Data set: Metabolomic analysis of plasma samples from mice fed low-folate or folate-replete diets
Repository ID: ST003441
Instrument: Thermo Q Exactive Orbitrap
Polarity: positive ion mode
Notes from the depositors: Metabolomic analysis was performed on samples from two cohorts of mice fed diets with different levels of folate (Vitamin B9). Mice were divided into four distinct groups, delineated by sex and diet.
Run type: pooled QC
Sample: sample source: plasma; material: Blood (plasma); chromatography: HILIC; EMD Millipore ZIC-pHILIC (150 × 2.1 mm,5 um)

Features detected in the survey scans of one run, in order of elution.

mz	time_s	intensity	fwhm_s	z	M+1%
153.091	308	8.3e4	13	-	-
194.085	309	7.1e5	45	-	-
213.094	309	4.8e5	42	-	-
169.084	309	3.6e5	14	-	-
92.046	309	2.4e5	42	-	-
290.269	309	2.2e5	271	-	-
92.083	309	1.2e5	20	-	-
705.582	309	1.2e5	18	-	-
92.639	309	1.2e5	23	-	-
301.139	309	1.0e5	21	-	-
161.096	309	1.0e5	24	-	-
211.169	309	9.9e4	27	-	-
102.091	310	2.0e5	13	-	-
84.396	310	1.8e5	6	-	-
286.140	310	1.4e5	25	-	-
251.000	310	1.0e5	33	-	-
153.066	310	9.3e4	21	-	-
92.602	310	8.6e4	14	-	-
165.076	311	3.3e5	25	-	-
135.096	311	1.6e5	19	-	-
182.102	311	1.6e5	24	-	-
212.078	311	1.4e5	24	-	-
781.254	311	1.3e5	24	-	-
151.112	311	9.1e4	9	-	-
213.160	311	8.5e4	46	-	-
199.108	312	8.2e4	26	-	-
215.094	313	2.7e5	39	-	-
212.014	313	2.4e5	27	-	-
258.081	313	1.6e5	18	-	-
227.139	313	1.5e5	37	-	-
193.159	313	1.0e5	49	-	-
151.087	313	1.0e5	34	-	-
173.117	313	9.5e4	18	-	-
127.050	313	9.2e4	24	-	-
143.070	313	8.6e4	20	-	-
212.085	315	5.7e5	45	-	-
212.110	315	1.9e5	32	-	-
933.960	315	1.8e5	25	-	-
244.064	315	1.5e5	28	-	-
139.098	315	1.3e5	21	-	-
277.199	315	1.0e5	21	-	-
166.123	315	8.9e4	20	-	-
244.133	315	8.4e4	14	-	-
92.676	315	8.2e4	8	-	-
141.066	316	8.0e5	25	-	-
836.076	316	5.6e5	32	-	-
189.073	316	5.5e5	18	-	-
237.114	316	3.5e5	13	-	-
312.128	316	2.5e5	17	-	-
91.971	316	2.4e5	30	-	-
841.067	316	1.7e5	14	-	-
394.189	316	1.6e5	12	-	-
86.951	316	1.2e5	10	-	-
350.121	316	1.1e5	17	-	-
124.076	316	1.1e5	24	-	-
128.082	316	1.0e5	14	-	-
201.087	316	9.7e4	20	-	-
210.124	316	9.6e4	21	-	-
371.315	316	9.0e4	17	-	-
156.066	316	8.9e4	25	-	-
84.620	316	8.5e4	21	-	-
160.097	317	5.5e5	23	-	-
314.088	317	3.6e5	12	-	-
144.066	317	3.6e5	21	-	-
210.114	317	3.2e5	11	-	-
313.091	317	2.0e5	12	-	-
166.080	317	1.7e5	6	-	-
127.056	317	1.3e5	7	-	-
137.096	317	1.1e5	19	-	-
358.114	317	1.1e5	8	-	-
192.102	317	1.1e5	19	-	-
126.055	317	9.4e4	24	-	-
259.096	317	8.6e4	7	-	-
328.139	318	3.4e5	25	-	-
254.140	318	2.6e5	15	-	-
148.112	318	8.6e4	16	-	-
193.088	319	3.7e5	11	-	-
840.732	319	1.7e5	25	-	-
836.744	319	1.7e5	7	-	-
105.954	319	1.6e5	45	-	-
215.070	319	1.5e5	7	-	-
90.066	319	1.2e5	11	-	-
244.111	319	1.2e5	19	-	-
195.088	319	1.1e5	8	-	-
236.118	319	1.0e5	11	-	-
97.065	319	8.8e4	28	-	-
95.060	321	1.1e6	96	-	-
212.087	321	5.0e5	17	-	-
621.313	321	3.2e5	12	2	38
621.564	321	2.4e5	24	-	-
276.144	321	1.6e5	17	-	-
861.427	321	1.5e5	13	-	-
366.210	321	1.4e5	15	-	-
135.106	321	1.3e5	24	-	-
277.116	321	1.1e5	19	-	-
413.124	321	1.1e5	11	-	-
87.510	321	1.1e5	5	-	-
157.067	321	1.0e5	8	-	-
252.997	321	8.9e4	17	-	-
209.118	321	8.9e4	8	-	-
